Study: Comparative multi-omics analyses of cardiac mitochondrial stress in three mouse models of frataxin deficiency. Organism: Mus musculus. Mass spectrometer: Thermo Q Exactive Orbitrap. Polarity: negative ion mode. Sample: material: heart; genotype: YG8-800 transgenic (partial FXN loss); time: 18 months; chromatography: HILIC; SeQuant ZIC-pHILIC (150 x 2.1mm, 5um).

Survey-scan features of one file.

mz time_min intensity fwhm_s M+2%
204.066 6.62 1.1e5 12 -
119.947 6.62 8.1e4 25 -
263.012 6.62 7.5e4 49 -
141.011 6.62 3.0e4 41 -
410.987 6.62 2.8e4 21 -
194.906 6.64 1.5e5 33 -
283.028 6.64 8.9e4 105 -
195.906 6.64 2.5e4 23 -
368.977 6.64 2.4e4 31 -
253.093 6.66 1.1e5 12 -
117.056 6.68 2.2e5 23 -
141.011 6.68 3.0e4 16 -
162.023 6.68 2.7e4 16 -
470.089 6.71 2.8e4 14 -
189.030 6.71 2.3e4 223 -
192.034 6.73 4.8e4 12 -
272.125 6.73 4.0e4 9 -
248.054 6.73 2.8e4 17 -
172.098 6.73 2.3e4 113 -
147.045 6.75 1.3e5 13 -
167.046 6.75 9.4e4 33 -
306.083 6.75 4.6e4 13 -
194.049 6.75 3.6e4 9 -
410.081 6.75 3.2e4 10 -
125.900 6.75 2.7e4 30 -
121.944 6.75 2.5e4 22 -
246.075 6.77 3.2e5 14 -
249.049 6.77 2.3e5 14 -
351.132 6.77 1.2e5 9 -
222.030 6.77 1.1e5 14 -
328.078 6.77 5.4e4 13 -
388.086 6.77 3.8e4 12 -
320.171 6.77 3.6e4 14 -
165.067 6.77 2.7e4 75 -
286.067 6.77 2.6e4 12 -
208.934 6.79 4.3e4 23 -
224.028 6.79 3.5e4 13 -
103.004 6.83 5.4e4 14 -
138.988 6.85 2.8e4 112 -
146.082 6.88 5.0e4 11 -
141.011 6.88 3.3e4 18 -
177.032 6.88 2.5e4 71 -
164.994 6.90 5.2e4 209 -
149.010 6.92 4.6e4 246 -
163.018 6.92 4.0e4 10 -
235.072 6.92 3.9e4 14 -
169.050 6.92 2.5e4 168 -
260.059 6.92 2.4e4 18 -
347.033 6.92 2.3e4 16 -
127.040 6.94 2.1e5 14 -
201.088 6.94 7.2e4 9 -
239.066 6.94 7.2e4 11 -
242.007 6.94 6.9e4 28 -
215.065 6.94 5.8e4 16 -
186.077 6.94 5.7e4 11 -
154.037 6.94 4.3e4 21 -
242.070 6.94 2.4e4 7 -
344.132 6.96 2.1e5 15 -
168.005 6.96 1.0e5 10 -
239.140 6.96 7.6e4 85 -
217.083 6.96 5.9e4 7 -
142.996 6.96 5.7e4 20 -
302.136 6.96 5.4e4 9 -
183.027 6.96 2.6e4 10 -
213.124 6.98 1.9e5 14 -
170.079 6.98 6.9e4 11 -
304.104 6.98 5.3e4 9 -
272.098 6.98 5.1e4 16 -
668.360 6.98 4.3e4 7 -
141.022 6.98 3.6e4 161 -
631.230 6.98 3.4e4 11 -
752.342 6.98 3.3e4 7 -
201.077 6.98 3.2e4 12 -
320.088 6.98 3.2e4 14 -
125.900 6.98 3.0e4 9 -
265.030 6.98 2.9e4 17 -
157.062 6.98 2.9e4 29 -
193.062 6.98 2.6e4 12 -
188.020 6.98 2.5e4 33 -
171.030 6.98 2.4e4 95 -
262.129 7.00 3.3e5 11 -
237.124 7.00 2.1e5 16 -
218.139 7.00 1.8e5 11 -
226.075 7.00 1.5e5 10 -
94.980 7.00 9.7e4 17 -
283.164 7.00 7.1e4 10 -
547.248 7.00 4.9e4 11 -
188.093 7.00 4.6e4 14 -
465.245 7.00 4.5e4 10 -
137.010 7.00 4.4e4 110 -
549.227 7.00 3.9e4 10 -
293.176 7.00 3.2e4 20 -
670.340 7.00 3.2e4 7 -
118.051 7.00 2.9e4 21 -
171.077 7.00 2.7e4 14 -
110.976 7.02 2.4e5 11 -
208.028 7.02 7.3e4 10 -
137.987 7.02 4.8e4 21 -
284.111 7.02 4.4e4 14 -
426.136 7.02 4.2e4 17 -
187.061 7.02 4.2e4 25 -
148.015 7.02 3.7e4 357 -
154.026 7.02 3.2e4 87 -
213.088 7.02 3.1e4 14 -
168.041 7.02 2.7e4 90 -
214.069 7.02 2.4e4 11 -
325.107 7.04 1.3e5 11 -
173.093 7.04 5.9e4 10 -
130.094 7.04 4.2e4 11 -
189.034 7.04 3.5e4 9 -
188.046 7.04 3.2e4 14 -
238.108 7.04 3.2e4 40 -
209.989 7.04 2.7e4 29 -
232.979 7.04 2.7e4 29 -
428.114 7.04 2.6e4 14 -
160.061 7.06 1.7e5 10 -
170.997 7.06 6.1e4 34 -
119.031 7.06 2.8e4 66 -
184.995 7.06 2.7e4 7 -
128.072 7.08 5.4e4 15 -
141.011 7.08 3.5e4 32 -
237.055 7.08 3.0e4 7 -
136.015 7.08 2.5e4 216 -
132.012 7.10 2.6e5 10 -
262.036 7.10 4.6e4 9 -
195.033 7.10 3.4e4 9 -
202.015 7.10 2.9e4 5 -
470.189 7.10 2.7e4 6 -
328.984 7.10 2.6e4 7 -
130.051 7.12 2.8e5 25 -
118.918 7.12 1.4e5 24 -
165.055 7.12 3.3e4 17 -
387.026 7.12 2.9e4 9 -
214.015 7.12 2.8e4 6 -
151.007 7.12 2.8e4 14 -
176.093 7.17 3.2e5 10 -
133.050 7.19 1.9e5 11 -
384.152 7.19 3.9e4 7 -
219.087 7.19 3.4e4 9 -
466.155 7.19 2.6e4 5 -
269.055 7.19 2.3e4 10 -
432.083 7.21 3.5e4 15 -
371.058 7.21 2.4e4 15 -
639.139 7.23 4.3e4 11 -
218.117 7.23 4.0e4 10 -
478.161 7.23 3.5e4 12 -
409.085 7.23 2.8e4 11 -
146.082 7.25 1.2e5 10 -
330.069 7.25 9.8e4 14 -
322.077 7.25 9.2e4 12 -
219.101 7.25 6.0e4 10 -
149.988 7.25 5.9e4 106 -
268.070 7.25 5.1e4 12 -
445.200 7.25 4.4e4 7 -
125.900 7.25 3.0e4 18 -
177.032 7.25 2.8e4 45 -
152.012 7.25 2.4e4 58 -
486.184 7.27 2.4e5 9 -
535.154 7.27 1.4e5 9 -
508.166 7.27 1.4e5 10 -
303.050 7.27 1.2e5 12 -
557.136 7.27 1.2e5 10 -
325.032 7.27 7.4e4 14 -
352.051 7.27 5.7e4 14 -
590.170 7.27 4.9e4 9 -
392.069 7.27 4.2e4 12 -
305.047 7.27 3.8e4 10 -
365.050 7.27 3.5e4 14 -
382.097 7.27 2.6e4 7 -
327.029 7.27 2.5e4 10 -
303.081 7.29 2.1e5 11 -
459.196 7.29 1.8e5 7 -
431.079 7.29 1.7e5 15 -
382.109 7.29 1.2e5 12 -
276.062 7.29 9.9e4 10 -
318.028 7.29 6.6e4 10 -
513.082 7.29 3.7e4 15 -
322.088 7.29 3.7e4 12 -
429.191 7.29 3.3e4 9 -
464.112 7.29 2.6e4 10 -
240.085 7.29 2.5e4 11 -
142.998 7.31 1.8e5 27 -
409.146 7.31 9.3e4 11 -
221.030 7.31 4.2e4 14 -
302.065 7.31 3.5e4 5 -
278.059 7.31 3.5e4 11 -
218.019 7.31 3.4e4 10 -
130.082 7.31 2.9e4 5 -
316.080 7.31 2.7e4 9 -
453.061 7.31 2.5e4 12 -
114.936 7.33 1.0e5 75 -
188.056 7.33 3.8e4 16 -
202.145 7.33 2.7e4 7 -
306.156 7.35 2.5e5 10 -
203.104 7.35 7.8e4 11 -
109.000 7.35 4.4e4 114 -
191.078 7.35 3.5e4 10 -
246.134 7.35 2.9e4 9 -
388.159 7.37 4.6e4 10 -
82.954 7.37 4.5e4 11 -
